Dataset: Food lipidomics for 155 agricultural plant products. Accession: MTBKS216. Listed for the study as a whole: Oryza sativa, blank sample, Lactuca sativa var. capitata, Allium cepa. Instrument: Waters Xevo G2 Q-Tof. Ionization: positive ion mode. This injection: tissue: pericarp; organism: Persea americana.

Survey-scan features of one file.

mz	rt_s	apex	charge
683.6298	322	4.3e2	-
625.5564	324	1.9e3	-
907.5296	324	1.2e3	-
321.2765	324	9.7e2	-
746.6050	324	8.0e2	-
580.5365	324	6.5e2	-
690.5105	325	6.6e2	-
433.3304	325	6.3e2	-
747.5912	325	6.1e2	-
850.6902	325	5.3e2	-
551.5028	326	1.6e3	-
1023.7063	326	7.5e2	-
816.6560	326	7.0e2	-
629.5287	326	6.7e2	-
656.6182	329	2.5e3	-
842.6506	329	1.9e3	1
800.6503	329	1.5e3	-
662.5735	329	1.0e3	-
1186.0217	329	1.0e3	-
924.7168	329	8.1e2	-
782.6410	330	1.9e3	-
728.6318	330	1.4e3	-
925.7361	330	8.2e2	-
842.6601	332	2.1e3	1
657.5090	332	2.0e3	-
682.6029	332	1.8e3	-
696.6210	332	1.3e3	-
656.5734	332	1.1e3	-
874.7731	332	5.4e2	-
399.3414	334	1.5e3	-
830.6797	334	4.4e2	-
754.6519	336	2.0e3	-
655.5517	336	1.5e3	-
766.6374	336	1.5e3	-
709.6087	336	1.3e3	1
875.5202	336	1.2e3	-
764.6150	336	8.6e2	-
629.5607	336	7.9e2	1
727.4523	336	7.8e2	-
726.6208	336	5.6e2	-
